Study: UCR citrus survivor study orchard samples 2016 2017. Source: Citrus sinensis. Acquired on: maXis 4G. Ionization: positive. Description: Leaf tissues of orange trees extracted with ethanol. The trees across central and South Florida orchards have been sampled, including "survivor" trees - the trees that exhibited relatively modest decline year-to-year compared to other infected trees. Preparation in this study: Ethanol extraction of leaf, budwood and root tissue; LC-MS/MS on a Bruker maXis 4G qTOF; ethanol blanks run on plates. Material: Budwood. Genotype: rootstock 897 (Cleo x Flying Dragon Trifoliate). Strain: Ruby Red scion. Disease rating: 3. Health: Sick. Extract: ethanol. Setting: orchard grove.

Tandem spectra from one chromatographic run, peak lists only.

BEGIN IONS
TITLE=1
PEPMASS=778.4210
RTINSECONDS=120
163.059 12
209.071 11
237.138 12
252.112 11
260.109 11
280.149 11
347.035 13
363.027 11
378.109 12
390.157 11
395.206 13
469.198 11
476.270 12
491.091 13
627.153 11
690.199 17
760.427 16
778.423 100
END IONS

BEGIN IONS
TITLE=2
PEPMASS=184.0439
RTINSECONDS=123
97.968 46
111.046 9
112.017 10
113.902 15
113.928 9
113.963 28
115.978 16
117.982 9
119.079 7
131.973 25
141.959 88
148.945 11
155.975 11
159.969 100
166.089 9
170.040 8
174.941 11
177.964 12
END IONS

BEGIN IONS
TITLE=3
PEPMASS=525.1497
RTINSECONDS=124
133.066 20
167.069 30
177.056 21
180.080 15
192.077 46
204.045 16
209.081 100
219.025 12
219.067 75
220.068 12
249.075 30
250.077 16
274.028 12
274.067 86
275.068 18
373.125 15
385.130 23
403.134 23
END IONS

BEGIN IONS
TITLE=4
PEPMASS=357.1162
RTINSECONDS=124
137.061 12
147.038 4
188.008 4
205.091 3
206.066 3
223.084 4
262.067 4
269.098 4
271.046 5
275.863 3
294.097 4
311.122 4
313.130 11
323.097 4
324.115 3
355.121 3
355.274 7
357.113 100
END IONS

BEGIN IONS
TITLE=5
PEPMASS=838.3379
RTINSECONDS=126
157.063 10
171.086 7
189.101 7
225.098 8
285.128 9
303.042 8
357.070 7
409.188 7
503.111 8
570.214 7
618.705 7
751.305 8
807.990 9
810.356 9
820.330 7
821.325 12
836.040 12
838.332 100
END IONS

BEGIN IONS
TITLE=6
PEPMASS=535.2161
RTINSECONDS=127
131.077 19
145.027 31
161.061 31
163.044 20
175.035 28
177.053 21
189.088 22
201.054 33
207.065 34
247.132 100
251.064 19
325.110 32
355.118 64
361.102 20
410.193 19
517.172 23
533.121 20
533.185 46
END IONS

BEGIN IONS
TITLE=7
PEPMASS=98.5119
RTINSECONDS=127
77.975 18
87.004 52
95.987 16
96.010 100
END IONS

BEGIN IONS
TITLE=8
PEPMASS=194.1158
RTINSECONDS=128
83.934 14
107.960 6
120.043 10
135.043 48
145.028 14
156.957 7
159.061 13
161.031 14
161.060 8
163.077 9
167.067 8
170.039 12
170.972 10
178.024 10
184.058 14
194.117 100
END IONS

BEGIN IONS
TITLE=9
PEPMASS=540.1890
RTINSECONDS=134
85.029 3
137.061 4
149.059 18
153.095 3
168.970 3
177.054 17
181.089 11
209.081 100
210.085 15
215.068 4
251.092 10
271.055 6
285.286 3
289.076 7
290.070 3
498.491 6
507.490 5
519.003 3
END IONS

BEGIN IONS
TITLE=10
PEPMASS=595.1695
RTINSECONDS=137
85.030 21
147.044 15
175.038 47
177.048 13
207.065 100
208.070 13
279.092 14
283.059 22
313.070 74
337.069 42
342.050 15
369.115 29
379.075 13
397.108 15
415.090 34
422.183 16
433.110 16
595.165 83
END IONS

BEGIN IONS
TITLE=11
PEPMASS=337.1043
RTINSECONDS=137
98.974 4
109.025 4
152.988 8
177.054 34
181.089 3
194.076 8
199.144 3
219.008 3
240.007 5
254.010 4
274.031 3
289.143 4
293.079 5
296.678 4
317.131 3
318.101 4
318.173 5
337.102 100
END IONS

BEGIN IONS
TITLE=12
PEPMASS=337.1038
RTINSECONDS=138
132.013 4
145.029 7
149.027 5
151.074 4
155.083 4
177.057 24
214.090 3
216.975 3
228.048 2
229.022 3
231.039 3
239.024 3
255.017 4
263.045 3
284.040 3
303.162 3
327.367 2
337.103 100
END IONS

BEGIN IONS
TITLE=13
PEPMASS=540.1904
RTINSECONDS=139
95.008 7
149.057 13
157.096 6
177.051 15
181.085 12
207.066 7
209.080 100
210.087 9
229.091 6
230.092 7
295.113 7
371.127 6
451.491 6
481.144 6
498.474 7
498.499 7
507.502 19
519.526 8
END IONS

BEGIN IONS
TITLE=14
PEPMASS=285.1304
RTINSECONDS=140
113.984 5
135.079 4
137.061 5
139.971 5
162.966 5
163.134 5
198.973 8
219.036 6
227.057 4
229.957 5
241.021 6
243.053 15
245.017 10
254.043 5
261.983 6
264.059 6
270.076 7
285.127 100
END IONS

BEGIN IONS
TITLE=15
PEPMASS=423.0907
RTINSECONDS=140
81.068 10
106.965 12
137.053 10
153.068 9
163.072 13
167.068 12
177.011 10
183.095 10
195.062 10
201.118 13
221.021 10
224.888 16
227.155 10
255.047 12
318.997 10
324.041 10
421.099 13
423.093 100
END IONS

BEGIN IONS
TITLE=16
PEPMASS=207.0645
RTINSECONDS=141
105.036 4
119.049 39
121.029 8
132.021 7
133.028 5
147.045 21
150.035 8
151.068 6
160.109 10
170.974 5
174.996 5
175.042 32
179.047 5
179.071 6
181.957 4
184.971 4
207.063 100
END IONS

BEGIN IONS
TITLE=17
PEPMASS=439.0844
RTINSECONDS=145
87.032 9
93.072 9
127.039 8
135.118 11
147.045 15
150.071 11
151.066 8
178.062 8
231.049 8
243.056 9
249.063 8
289.062 16
291.167 8
353.084 11
389.073 9
395.092 11
436.116 9
439.087 100
END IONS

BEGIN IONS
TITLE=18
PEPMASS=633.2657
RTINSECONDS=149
135.104 9
145.027 11
147.046 8
161.035 8
175.038 20
177.054 100
207.065 58
208.071 13
248.121 10
265.154 20
267.153 8
301.082 7
353.051 7
355.115 7
373.129 11
463.656 6
487.044 7
633.258 89
END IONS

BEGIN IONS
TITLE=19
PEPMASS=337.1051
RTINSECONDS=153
89.037 4
117.025 6
145.025 11
149.055 4
151.095 5
177.056 45
178.059 5
203.020 4
214.872 4
214.986 4
219.080 6
264.113 4
269.965 5
281.960 4
306.092 4
307.079 5
321.105 16
337.105 100
END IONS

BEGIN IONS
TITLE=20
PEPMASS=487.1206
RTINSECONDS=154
86.098 6
149.099 6
177.051 8
178.053 6
181.088 6
186.034 6
201.099 5
231.038 6
237.035 6
241.058 8
266.052 9
294.091 6
305.071 6
322.082 6
325.160 6
355.103 18
485.100 19
487.121 100
END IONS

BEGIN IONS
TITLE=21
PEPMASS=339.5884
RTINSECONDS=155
145.026 14
153.021 35
177.057 16
186.966 15
218.998 17
219.019 36
221.018 16
237.033 24
245.020 15
273.074 100
273.902 17
274.081 69
303.019 18
317.873 19
319.072 66
328.079 91
330.082 15
337.109 26
END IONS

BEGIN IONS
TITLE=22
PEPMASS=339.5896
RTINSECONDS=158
81.025 6
109.030 7
144.951 7
153.017 11
162.058 7
163.073 7
177.053 15
207.065 8
235.022 9
273.085 7
278.063 6
287.057 17
292.033 7
297.101 8
326.064 100
328.079 9
329.086 8
332.337 6
END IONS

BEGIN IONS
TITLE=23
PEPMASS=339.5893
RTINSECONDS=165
87.043 58
129.054 54
139.122 85
141.987 62
147.064 50
170.030 58
175.042 98
177.060 100
181.051 81
201.040 52
201.060 75
203.032 54
211.065 62
229.077 65
287.018 58
310.075 71
310.242 83
337.111 58
END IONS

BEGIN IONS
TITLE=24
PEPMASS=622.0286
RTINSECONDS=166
177.055 8
201.052 14
245.947 5
287.947 4
293.079 3
305.076 3
317.068 4
325.106 5
326.105 5
337.105 4
338.111 3
355.116 40
356.126 7
475.989 4
517.159 5
518.178 3
540.019 5
622.029 100
END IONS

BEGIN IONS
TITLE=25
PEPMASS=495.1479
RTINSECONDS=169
105.032 3
127.039 3
145.027 2
175.038 4
177.052 10
178.049 4
187.040 7
207.064 7
208.070 4
209.072 4
229.089 6
247.096 17
249.071 2
391.098 4
394.234 2
409.111 34
410.123 4
495.150 100
END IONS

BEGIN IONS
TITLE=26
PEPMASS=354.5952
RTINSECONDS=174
129.053 25
137.059 51
153.018 52
161.062 16
177.049 22
201.055 52
208.086 17
222.064 21
237.029 18
252.048 18
261.048 44
279.066 18
303.091 27
334.354 17
337.106 35
339.375 16
343.086 100
345.086 19
END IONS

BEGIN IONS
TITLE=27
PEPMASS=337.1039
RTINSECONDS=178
99.987 3
119.048 8
127.037 9
128.166 4
177.054 24
178.056 5
188.072 6
189.002 3
205.069 4
224.027 5
243.900 6
245.045 5
252.074 4
268.108 3
305.073 3
309.091 6
335.082 5
337.104 100
END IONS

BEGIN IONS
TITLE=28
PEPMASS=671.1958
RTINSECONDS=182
150.070 7
153.056 6
175.041 8
177.015 6
177.054 33
179.068 6
201.049 19
202.067 6
207.067 10
258.987 6
273.075 10
290.065 7
337.092 6
355.118 100
356.120 13
426.114 6
517.185 12
625.229 7
END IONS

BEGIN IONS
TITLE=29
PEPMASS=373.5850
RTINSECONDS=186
119.049 6
140.988 4
152.984 7
153.017 28
154.024 4
213.004 6
219.021 8
221.034 5
261.023 5
273.021 8
273.076 100
274.074 8
275.044 4
299.042 6
319.078 9
347.052 9
353.062 5
365.069 6
END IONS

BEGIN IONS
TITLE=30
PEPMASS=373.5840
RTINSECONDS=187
137.060 12
143.004 11
153.016 92
154.021 12
161.065 10
237.027 27
245.034 14
250.273 10
257.043 13
258.038 10
273.022 14
273.075 100
274.075 26
285.084 11
317.050 10
320.068 10
329.043 10
365.071 18
END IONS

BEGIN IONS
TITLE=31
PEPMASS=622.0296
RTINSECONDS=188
111.082 3
177.055 7
207.067 4
210.988 3
245.939 3
269.934 3
289.098 3
312.197 4
317.020 3
317.068 14
318.069 6
329.956 4
331.955 4
455.987 5
475.987 6
477.992 4
540.005 15
622.028 100
END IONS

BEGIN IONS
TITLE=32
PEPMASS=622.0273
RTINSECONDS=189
137.061 5
206.969 3
207.070 6
246.915 4
257.051 3
274.929 3
287.941 5
317.066 19
317.099 5
325.108 5
336.944 3
339.122 3
413.973 5
475.992 4
477.981 5
540.002 7
558.009 3
622.028 100
END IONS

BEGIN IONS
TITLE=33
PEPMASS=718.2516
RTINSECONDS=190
131.049 5
137.060 18
151.039 14
167.068 5
177.057 15
181.047 8
191.070 25
209.081 100
210.081 5
223.043 15
263.093 11
303.089 8
312.092 6
325.108 5
355.118 9
387.145 91
388.154 19
580.223 5
END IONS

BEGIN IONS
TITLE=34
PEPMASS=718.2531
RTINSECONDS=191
137.058 16
149.059 8
151.038 21
163.075 7
167.069 8
177.056 15
181.050 18
181.088 10
191.071 44
192.076 9
209.081 100
210.086 9
271.062 24
325.104 8
387.141 64
388.153 12
417.158 12
418.159 8
END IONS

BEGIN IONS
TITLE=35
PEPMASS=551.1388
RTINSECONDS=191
133.972 2
145.030 2
151.074 3
152.078 2
153.019 26
159.082 2
167.068 2
177.056 15
179.033 3
273.070 2
285.072 2
303.039 3
303.087 100
304.088 13
401.085 2
526.998 4
538.507 2
551.140 6
END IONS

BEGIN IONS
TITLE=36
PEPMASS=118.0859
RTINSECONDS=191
118.087 100
118.116 9
118.528 5
END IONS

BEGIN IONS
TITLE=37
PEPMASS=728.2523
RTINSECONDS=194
145.029 33
153.056 87
177.055 33
207.063 49
293.077 25
308.074 16
309.069 17
321.077 17
337.110 16
353.100 100
354.110 17
365.088 18
435.094 19
468.130 21
500.161 58
501.160 17
530.165 97
531.163 28
END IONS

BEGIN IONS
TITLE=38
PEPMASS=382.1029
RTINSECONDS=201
201.055 16
205.068 9
219.016 11
225.012 12
233.062 14
237.030 25
238.091 9
243.013 11
286.941 11
293.083 17
325.109 48
326.076 31
327.044 12
335.079 100
336.075 14
341.072 12
350.082 10
363.062 12
END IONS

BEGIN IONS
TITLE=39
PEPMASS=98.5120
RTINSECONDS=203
80.974 19
87.003 100
95.010 48
96.013 33
END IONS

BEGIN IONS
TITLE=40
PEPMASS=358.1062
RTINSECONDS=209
112.990 12
134.070 13
143.005 23
153.018 38
161.008 19
161.060 66
167.028 13
177.005 13
179.026 16
203.024 37
219.023 16
237.028 25
287.092 100
288.100 22
317.078 17
326.084 33
335.090 88
336.093 15
END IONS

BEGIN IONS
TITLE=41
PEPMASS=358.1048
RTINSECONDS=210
83.952 18
143.004 12
162.879 12
171.022 11
173.004 15
177.011 12
185.009 12
195.021 14
202.050 12
209.012 13
228.063 17
234.997 13
237.029 19
263.068 12
287.092 35
326.082 40
335.086 100
338.112 14
END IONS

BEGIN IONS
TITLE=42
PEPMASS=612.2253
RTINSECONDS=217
127.038 11
153.021 15
154.021 8
163.035 11
183.138 9
207.060 9
239.101 8
261.078 8
287.091 100
288.092 11
293.077 10
302.957 9
309.136 7
384.104 11
402.061 9
414.159 8
441.051 10
443.168 8
END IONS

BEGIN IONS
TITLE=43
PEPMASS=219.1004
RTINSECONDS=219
105.030 15
128.061 10
129.070 19
132.085 8
134.108 12
145.120 10
146.027 15
159.040 18
159.081 33
165.165 13
170.075 13
174.061 21
189.093 10
196.917 13
201.093 10
201.165 11
215.019 12
219.103 100
END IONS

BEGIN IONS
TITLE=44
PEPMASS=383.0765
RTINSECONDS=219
105.035 100
145.049 10
163.068 11
171.037 13
195.098 10
226.915 9
245.072 11
247.028 8
280.074 11
306.154 9
320.062 7
337.015 7
338.126 7
339.030 7
349.023 7
368.870 7
371.150 7
381.293 12
END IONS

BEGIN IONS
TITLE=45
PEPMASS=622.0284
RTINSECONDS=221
145.050 2
179.077 2
244.935 3
246.919 4
254.921 2
334.952 2
337.104 4
341.072 2
349.969 3
351.981 2
393.969 8
415.977 4
432.767 2
455.997 3
475.994 3
540.005 8
601.266 2
622.028 100
END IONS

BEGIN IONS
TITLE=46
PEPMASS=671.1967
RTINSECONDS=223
137.059 52
201.056 27
205.068 15
207.064 14
233.061 16
262.064 20
277.082 15
290.060 35
293.081 24
305.080 59
307.094 22
325.104 72
337.106 100
338.111 33
355.118 91
356.119 19
487.161 29
517.171 24
END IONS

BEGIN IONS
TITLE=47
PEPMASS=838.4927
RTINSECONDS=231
155.088 2
167.071 3
192.075 2
193.132 2
195.111 3
205.094 2
217.131 2
225.167 3
541.318 2
569.313 2
586.327 3
680.380 3
708.380 5
725.405 4
793.460 5
810.499 4
835.304 3
838.489 100
END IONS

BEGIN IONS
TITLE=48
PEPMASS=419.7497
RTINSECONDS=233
81.071 14
105.030 20
253.050 18
269.180 21
282.201 14
283.702 29
297.687 24
341.930 15
346.219 37
346.722 14
361.967 13
371.220 32
371.724 20
384.235 39
385.131 15
389.164 21
405.750 25
419.750 100
END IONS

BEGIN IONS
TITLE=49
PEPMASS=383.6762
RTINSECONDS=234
129.994 3
142.026 4
148.047 3
173.028 4
244.102 3
250.082 3
259.115 3
260.960 4
271.021 3
273.143 4
292.131 4
299.039 4
324.093 6
362.175 3
368.685 3
369.680 8
374.673 9
383.677 100
END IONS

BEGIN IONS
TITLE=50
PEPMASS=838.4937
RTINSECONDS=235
217.132 4
245.130 5
256.146 3
262.121 8
302.150 6
337.113 3
359.166 7
431.170 5
444.271 4
456.201 4
586.332 4
725.423 4
810.498 5
811.519 4
821.476 5
835.322 7
836.318 6
838.493 100
END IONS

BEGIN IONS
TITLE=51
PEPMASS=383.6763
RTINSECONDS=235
149.078 8
150.985 10
151.067 8
193.034 7
213.102 8
214.015 7
214.115 11
222.062 8
321.152 11
322.144 7
356.146 11
360.253 9
367.122 9
367.181 7
368.687 17
369.186 11
374.668 13
383.678 100
END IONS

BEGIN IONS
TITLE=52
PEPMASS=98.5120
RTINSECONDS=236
86.971 39
87.001 54
95.953 13
96.011 100
96.051 38
97.009 23
END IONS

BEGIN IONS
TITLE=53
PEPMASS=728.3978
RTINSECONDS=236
224.109 5
337.111 5
339.168 5
355.115 6
377.186 13
405.169 4
406.177 4
474.241 12
490.285 4
502.234 13
517.167 6
518.262 6
587.326 5
588.322 4
615.311 15
700.396 10
701.402 4
728.402 100
END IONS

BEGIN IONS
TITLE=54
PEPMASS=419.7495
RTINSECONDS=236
86.098 10
137.057 10
174.027 12
217.136 10
236.098 12
301.701 18
314.678 19
331.212 10
337.101 11
346.219 19
354.274 13
377.127 13
384.230 10
397.143 11
400.195 11
405.756 38
406.251 10
419.751 100
END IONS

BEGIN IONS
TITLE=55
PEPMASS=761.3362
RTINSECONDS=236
131.045 6
175.041 9
207.063 6
224.065 6
265.085 6
324.112 8
325.103 17
326.110 6
355.118 6
386.132 7
394.052 7
416.125 11
447.110 6
531.933 9
599.326 6
623.034 7
758.310 7
761.337 100
END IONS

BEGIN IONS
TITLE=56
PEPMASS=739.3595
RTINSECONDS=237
123.043 15
127.037 15
137.063 23
167.122 17
177.055 51
217.112 17
324.062 17
339.127 16
385.226 17
398.223 22
420.877 16
429.242 20
589.147 16
614.302 17
630.086 17
642.311 31
721.343 18
739.361 100
END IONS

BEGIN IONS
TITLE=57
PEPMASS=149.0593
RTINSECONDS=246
102.955 10
105.043 24
133.015 10
135.026 14
149.061 100
END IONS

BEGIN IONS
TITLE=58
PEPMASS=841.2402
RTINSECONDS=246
127.041 41
177.052 17
207.073 13
234.094 11
272.084 11
337.108 15
391.103 100
392.109 19
664.140 12
665.228 13
710.220 12
733.992 11
735.499 12
796.501 16
806.685 11
838.489 80
839.494 44
841.246 54
END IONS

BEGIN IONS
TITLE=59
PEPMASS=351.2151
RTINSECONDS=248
83.061 6
129.059 4
130.062 5
131.087 5
151.096 4
176.066 5
214.045 6
230.091 4
267.132 7
269.882 5
281.084 8
292.902 4
309.101 4
324.939 5
328.084 4
332.909 4
339.086 6
351.216 100
END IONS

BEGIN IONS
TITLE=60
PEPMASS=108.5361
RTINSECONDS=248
87.004 100
96.010 64
103.090 47
END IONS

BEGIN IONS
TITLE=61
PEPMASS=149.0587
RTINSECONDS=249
78.998 8
89.058 10
105.016 10
132.001 4
144.983 7
149.060 100
END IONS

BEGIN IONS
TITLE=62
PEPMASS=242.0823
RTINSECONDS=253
110.963 5
128.115 2
147.977 4
167.073 3
170.061 3
196.074 2
196.991 3
199.063 6
200.074 9
203.875 4
218.003 4
224.101 5
227.057 17
242.082 100
END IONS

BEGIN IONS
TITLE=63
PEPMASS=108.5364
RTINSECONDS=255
87.002 5
96.010 19
96.199 2
97.513 15
98.511 100
99.011 7
99.512 5
END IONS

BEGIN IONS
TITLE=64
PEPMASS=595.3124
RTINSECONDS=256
86.099 26
120.081 15
128.104 32
146.059 64
147.063 19
232.153 18
259.147 40
275.133 19
282.115 27
295.177 23
321.146 18
338.107 14
366.179 15
386.239 18
440.216 65
441.225 17
577.163 17
595.312 100
END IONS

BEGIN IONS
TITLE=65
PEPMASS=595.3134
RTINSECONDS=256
86.098 20
128.104 17
146.057 44
156.111 14
182.084 14
231.141 18
236.105 18
259.139 46
287.065 18
299.138 17
301.150 27
414.244 16
440.220 38
441.169 13
441.220 20
448.225 10
575.627 11
595.311 100
END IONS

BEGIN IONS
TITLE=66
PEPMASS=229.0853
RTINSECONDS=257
114.966 5
131.048 6
172.053 6
173.064 7
175.043 12
187.022 6
187.072 4
187.948 6
189.989 5
193.075 5
197.126 14
204.946 6
204.966 7
210.987 4
211.097 5
214.061 19
229.084 100
END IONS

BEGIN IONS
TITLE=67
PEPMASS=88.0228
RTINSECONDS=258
77.998 82
86.006 100
END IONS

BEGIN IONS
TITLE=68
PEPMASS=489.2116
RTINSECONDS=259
121.062 18
161.057 23
211.111 15
233.130 17
259.110 24
270.125 16
307.175 14
319.183 25
369.172 15
395.146 14
411.172 13
413.160 15
427.209 19
435.166 12
445.215 18
453.180 21
471.195 35
489.216 100
END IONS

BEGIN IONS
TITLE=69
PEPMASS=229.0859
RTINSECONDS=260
101.005 5
146.961 7
149.060 4
150.026 5
159.042 5
163.942 6
168.952 6
175.038 25
176.041 5
179.148 4
181.949 8
184.137 7
186.956 5
187.044 5
208.873 4
213.053 4
214.058 4
229.083 100
END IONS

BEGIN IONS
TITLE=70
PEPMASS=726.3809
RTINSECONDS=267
286.096 2
369.187 2
441.213 2
568.286 2
638.312 3
639.323 2
654.354 2
664.323 2
682.361 10
683.353 3
698.391 4
705.402 3
706.407 3
708.396 2
709.386 3
722.736 2
723.380 2
726.383 100
END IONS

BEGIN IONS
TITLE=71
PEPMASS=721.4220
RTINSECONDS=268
130.035 10
145.916 7
205.100 10
221.129 9
237.822 6
318.182 7
355.148 9
371.674 13
373.683 7
425.272 7
433.949 7
456.289 11
585.338 8
682.361 8
686.389 8
704.398 100
705.397 35
708.379 7
END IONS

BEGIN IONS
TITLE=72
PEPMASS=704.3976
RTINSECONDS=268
86.087 8
199.087 6
221.125 16
238.120 7
249.120 10
315.213 7
318.184 12
320.054 7
403.208 12
431.263 9
481.118 7
502.271 13
520.294 7
532.306 9
555.292 6
686.389 19
687.392 9
704.403 100
END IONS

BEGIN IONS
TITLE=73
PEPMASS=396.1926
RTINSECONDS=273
184.106 2
222.108 2
228.104 2
290.115 2
306.123 2
325.656 4
333.666 3
334.169 3
340.147 2
373.193 2
373.680 2
382.193 18
382.696 5
387.671 2
387.691 2
388.190 3
388.225 2
396.192 100
END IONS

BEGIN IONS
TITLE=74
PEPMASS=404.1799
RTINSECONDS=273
169.005 6
221.082 7
228.101 7
243.038 6
244.050 7
269.067 7
293.871 7
302.112 6
305.130 6
327.108 5
328.128 6
333.146 6
341.667 5
381.176 7
382.196 8
390.155 8
395.168 10
404.179 100
END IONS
